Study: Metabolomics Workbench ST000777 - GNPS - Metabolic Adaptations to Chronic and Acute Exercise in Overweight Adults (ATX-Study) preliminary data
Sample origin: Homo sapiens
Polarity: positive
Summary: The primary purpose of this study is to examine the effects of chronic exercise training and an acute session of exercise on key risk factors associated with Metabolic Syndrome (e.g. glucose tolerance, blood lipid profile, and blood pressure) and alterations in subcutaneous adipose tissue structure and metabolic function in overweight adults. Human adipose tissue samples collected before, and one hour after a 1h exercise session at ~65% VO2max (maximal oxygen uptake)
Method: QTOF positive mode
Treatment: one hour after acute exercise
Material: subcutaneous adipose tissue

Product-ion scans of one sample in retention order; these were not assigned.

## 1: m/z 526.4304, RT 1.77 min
#M/Z,I
88.114,1
100.111,4
133.084,3
133.096,5
177.117,2
221.136,4
327.208,7
509.401,29
526.429,100

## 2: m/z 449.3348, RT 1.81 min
#M/Z,I
59.064,25
84.081,7
337.169,20
366.142,20
386.883,21
388.911,14
389.325,14
432.252,30
449.336,100

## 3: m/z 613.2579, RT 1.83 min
#M/Z,I
59.063,11
59.076,3
104.106,2
282.053,12
358.083,7
507.160,19
613.262,100

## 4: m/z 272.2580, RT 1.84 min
#M/Z,I
88.117,3
98.975,3
100.077,6
111.043,3
169.913,3
219.217,5
237.189,3
254.246,100
255.125,10
255.230,10
272.256,79

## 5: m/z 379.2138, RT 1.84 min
#M/Z,I
152.043,5
196.946,14
214.952,36
214.996,6
258.942,12
258.968,8
258.978,3
275.012,8
280.097,6
296.950,6
319.193,100

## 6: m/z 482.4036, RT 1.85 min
#M/Z,I
57.070,2
88.120,1
100.107,2
133.090,7
177.110,3
251.184,1
257.005,5
283.163,2
283.176,18
399.186,4
422.197,2
465.353,3
465.381,38
482.400,100

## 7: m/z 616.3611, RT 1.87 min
#M/Z,I
100.113,5
119.083,5
397.190,3
498.145,14
517.253,11
556.139,2
557.162,54
571.205,6
616.362,100

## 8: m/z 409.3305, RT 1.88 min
#M/Z,I
57.074,11
71.086,6
99.120,9
165.094,21
177.093,28
223.120,4
293.216,27
321.240,8
392.265,14
409.336,100

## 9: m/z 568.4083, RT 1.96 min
#M/Z,I
104.108,2
184.073,13
492.343,7
510.353,100
568.405,14

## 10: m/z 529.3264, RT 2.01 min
#M/Z,I
59.063,1
104.110,8
125.005,1
240.102,1
327.286,1
389.184,3
445.199,8
445.219,1
492.352,11
499.793,12
529.326,100

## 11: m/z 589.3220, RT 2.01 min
#M/Z,I
59.063,7
263.055,3
572.189,2
589.330,100

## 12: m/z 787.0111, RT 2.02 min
#M/Z,I
104.106,2
473.263,29
532.338,100
533.336,6
533.346,3
787.012,32

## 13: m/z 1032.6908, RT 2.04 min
#M/Z,I
104.107,11
473.270,68
532.335,48
1001.596,66
1032.702,100

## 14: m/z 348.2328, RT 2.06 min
#M/Z,I
80.978,2
91.056,11
98.984,31
113.061,2
113.068,2
119.086,100
174.992,8
176.989,18
252.994,25
254.993,18
331.004,71
331.202,31
331.256,3
348.235,59

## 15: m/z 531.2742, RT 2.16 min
#M/Z,I
119.086,34
133.067,14
157.102,2
235.147,2
261.113,2
263.125,2
307.125,2
397.194,2
402.770,2
411.173,6
471.144,3
471.172,6
473.257,6
531.272,100

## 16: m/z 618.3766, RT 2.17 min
#M/Z,I
88.115,16
340.256,4
474.258,15
498.158,2
499.142,5
500.166,1
524.167,2
532.330,4
533.317,4
533.345,18
557.435,14
558.147,10
558.190,9
558.267,4
558.438,43
559.164,23
559.196,3
576.452,4
577.210,1
618.380,100

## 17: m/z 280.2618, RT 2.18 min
#M/Z,I
88.113,8
98.976,100
99.980,31
128.108,7
135.111,7
149.024,44
150.027,38
158.996,37
159.033,68
160.000,33
160.037,59
179.033,11
197.093,9
201.049,9
202.045,9
202.059,27
220.091,43
220.119,16
238.159,18
263.163,7
263.238,56
280.259,28

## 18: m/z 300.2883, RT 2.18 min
#M/Z,I
89.057,4
133.088,11
177.110,6
283.182,56
283.275,4
300.287,100

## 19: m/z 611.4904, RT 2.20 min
#M/Z,I
295.194,100
551.433,92
611.486,7

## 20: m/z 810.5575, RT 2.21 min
#M/Z,I
451.225,23
473.258,11
473.276,6
532.335,71
554.294,2
554.324,13
649.400,22
690.324,3
750.357,11
750.384,13
750.478,13
810.552,100

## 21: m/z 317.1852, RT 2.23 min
#M/Z,I
136.921,50
152.924,9
196.915,100
196.980,50
256.965,69
256.975,23
257.036,11

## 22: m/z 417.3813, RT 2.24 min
#M/Z,I
279.219,3
295.190,13
296.190,4
296.205,14
296.874,1
297.197,48
299.187,4
315.207,3
316.175,3
339.232,2
355.247,1
356.206,4
357.211,14
357.247,6
400.229,2
417.381,100

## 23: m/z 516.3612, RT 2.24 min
#M/Z,I
277.209,3
327.288,6
396.282,13
412.168,4
412.182,9
456.077,4
456.161,13
516.357,100

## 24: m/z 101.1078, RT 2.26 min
#M/Z,I
55.063,17
56.062,11
56.066,3
59.066,68
84.091,36
101.110,100

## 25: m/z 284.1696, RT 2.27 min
#M/Z,I
73.030,8
88.114,6
89.061,18
133.085,17
153.101,7
162.993,5
177.111,16
198.898,4
239.148,100
267.142,65
284.172,71

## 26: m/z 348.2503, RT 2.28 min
#M/Z,I
98.985,40
113.055,7
113.063,2
174.995,9
252.991,57
254.996,5
294.898,16
331.005,100

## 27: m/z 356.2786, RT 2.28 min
#M/Z,I
57.071,4
73.032,13
89.064,6
121.064,10
133.086,10
165.094,12
177.113,5
227.126,76
239.148,4
283.175,43
293.160,9
296.198,33
311.167,24
339.243,2
339.264,7
356.273,100

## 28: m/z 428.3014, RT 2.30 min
#M/Z,I
73.031,1
88.110,2
100.110,4
102.129,4
165.087,3
271.155,27
277.215,1
299.146,3
383.291,15
428.298,100

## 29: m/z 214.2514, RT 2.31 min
#M/Z,I
84.084,12
85.041,4
85.075,2
112.968,2
113.034,37
127.086,15
155.079,8
155.088,3
197.128,84
214.254,100

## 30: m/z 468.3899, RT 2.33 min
#M/Z,I
88.118,7
89.064,8
133.083,3
133.094,4
177.112,3
283.172,42
451.355,10
468.390,100

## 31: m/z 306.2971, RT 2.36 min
#M/Z,I
88.115,38
89.063,3
107.073,5
202.000,14
223.071,10
271.199,17
289.280,23
306.298,100

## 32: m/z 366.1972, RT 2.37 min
#M/Z,I
88.113,19
88.123,6
279.088,100
324.195,16
366.192,56

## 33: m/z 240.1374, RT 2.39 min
#M/Z,I
73.026,15
85.041,5
89.061,3
133.085,3
177.112,4
195.131,24
223.118,100
240.135,79

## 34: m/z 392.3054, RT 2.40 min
#M/Z,I
57.072,4
149.021,100
150.026,48
262.154,12
268.996,12
271.935,73
279.164,12
309.116,10
331.993,13
332.040,7
350.982,14
357.067,28

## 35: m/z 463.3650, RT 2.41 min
#M/Z,I
88.114,7
321.208,4
357.041,13
380.193,4
403.204,100
446.131,29
463.365,69

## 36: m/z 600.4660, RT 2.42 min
#M/Z,I
133.086,6
177.111,5
415.242,11
415.260,7
415.271,3
540.133,3
540.226,3
558.178,15
558.204,2
558.219,3
583.430,4
600.460,100

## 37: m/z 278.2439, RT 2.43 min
#M/Z,I
97.989,3
98.977,50
158.013,100
217.991,12
218.069,36

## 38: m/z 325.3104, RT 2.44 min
#M/Z,I
88.109,21
88.116,56
95.088,15
242.185,46
280.088,100

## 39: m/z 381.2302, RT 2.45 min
#M/Z,I
154.937,4
172.942,8
214.983,9
260.964,10
276.991,3
321.209,100
381.234,18

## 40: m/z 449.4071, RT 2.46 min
#M/Z,I
59.062,15
123.114,1
123.124,1
345.222,4
366.210,7
376.303,3
376.334,13
389.226,8
389.236,3
405.032,3
411.302,6
449.408,100

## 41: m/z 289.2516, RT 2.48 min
#M/Z,I
149.096,28
189.124,43
204.145,33
216.154,91
231.169,35
247.152,24
259.209,100

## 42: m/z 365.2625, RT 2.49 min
#M/Z,I
84.083,3
199.015,47
243.008,17
305.224,26
365.264,100

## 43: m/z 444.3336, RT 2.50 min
#M/Z,I
57.073,2
89.063,2
121.064,10
133.089,7
147.082,1
157.909,4
161.079,5
165.085,2
172.941,4
175.914,1
175.922,4
185.118,4
235.980,8
315.181,57
323.940,16
399.225,3
399.241,4
427.230,6
427.301,32
427.328,15
444.335,100

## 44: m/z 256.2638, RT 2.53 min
#M/Z,I
77.039,3
84.080,5
85.041,7
89.061,7
102.127,3
105.037,5
127.088,10
133.086,11
151.095,3
154.978,3
163.075,30
195.113,2
195.954,9
197.090,6
214.159,7
239.123,11
239.149,100
256.264,50

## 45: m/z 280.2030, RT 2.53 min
#M/Z,I
54.986,2
66.045,7
88.111,13
98.975,100
99.984,12
137.030,13
149.027,23
150.025,28
158.988,7
158.997,53
159.027,10
159.037,41
159.905,7
159.998,21
160.035,46
201.043,16
202.046,8
220.059,12
220.095,41
280.200,48

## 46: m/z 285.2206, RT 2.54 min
#M/Z,I
129.066,4
155.082,3
165.004,6
181.016,9
197.134,12
240.143,2
243.180,11
268.158,14
285.221,100

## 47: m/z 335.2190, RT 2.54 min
#M/Z,I
59.060,12
84.079,21
149.024,100
252.124,12
317.119,28

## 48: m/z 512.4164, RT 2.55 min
#M/Z,I
88.114,7
102.129,4
133.082,3
177.111,5
309.201,10
327.198,40
383.281,7
495.397,21
512.412,100

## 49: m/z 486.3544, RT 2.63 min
#M/Z,I
88.111,12
306.236,5
426.205,5
486.360,100

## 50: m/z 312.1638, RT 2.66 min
#M/Z,I
73.031,10
89.063,3
133.083,8
177.115,6
183.098,38
239.152,68
267.143,28
295.128,11
295.225,11
312.164,100

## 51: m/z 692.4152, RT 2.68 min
#M/Z,I
119.084,6
541.316,14
545.239,32
545.264,5
632.178,24
675.390,80
692.422,100

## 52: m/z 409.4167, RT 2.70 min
#M/Z,I
58.070,4
84.082,4
88.115,5
89.060,2
123.112,2
133.087,1
149.024,9
150.027,7
168.032,1
195.114,1
217.061,3
226.960,4
255.130,4
261.041,4
303.103,1
308.158,2
392.288,2
392.347,21
409.415,100

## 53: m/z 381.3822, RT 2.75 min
#M/Z,I
84.084,13
88.113,17
100.113,42
102.126,12
172.944,60
195.127,31
200.974,14
210.123,11
214.991,48
255.148,13
258.999,25
260.961,100
280.098,13
280.146,23
296.143,20
296.182,10
298.139,14
298.173,17
320.978,11
321.212,42
323.155,14
381.385,28

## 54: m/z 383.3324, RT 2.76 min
#M/Z,I
59.063,3
88.112,4
102.126,5
112.923,3
130.932,5
154.937,5
158.912,6
218.915,4
218.943,7
219.009,5
219.117,2
256.955,5
257.006,4
260.996,5
262.915,5
262.963,3
278.995,3
300.082,3
322.990,27
323.028,3
339.007,9
383.329,100

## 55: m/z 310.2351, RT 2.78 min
#M/Z,I
73.032,4
88.114,23
107.084,3
117.018,28
135.078,3
161.041,12
163.077,9
181.084,10
189.996,3
205.069,7
223.132,7
225.197,2
226.150,4
249.979,6
251.125,6
268.134,2
292.208,8
293.111,18
293.124,11
293.174,55
293.195,19
310.238,100

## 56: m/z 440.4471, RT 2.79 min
#M/Z,I
57.073,10
88.111,49
88.121,10
100.109,20
100.117,5
102.129,19
169.026,8
180.981,20
185.148,5
227.128,14
247.199,6
320.232,42
353.200,3
353.225,19
380.253,100
423.226,34
423.271,19
423.380,8

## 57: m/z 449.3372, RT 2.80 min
#M/Z,I
59.062,34
178.957,6
282.946,8
366.188,5
449.337,100

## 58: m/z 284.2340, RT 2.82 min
#M/Z,I
73.030,22
88.114,9
89.062,21
114.964,2
133.085,21
151.095,3
177.112,10
195.119,4
201.158,2
239.149,100
249.125,3
249.146,3
266.150,2
267.144,69
284.238,18

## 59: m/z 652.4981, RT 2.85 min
#M/Z,I
133.083,1
309.279,63
353.308,3
635.392,4
635.472,21
652.495,100

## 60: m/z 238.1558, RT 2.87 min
#M/Z,I
73.029,11
88.108,12
88.117,32
98.971,88
99.977,38
152.929,16
154.098,63
175.099,100
196.148,35
221.105,56
221.162,19
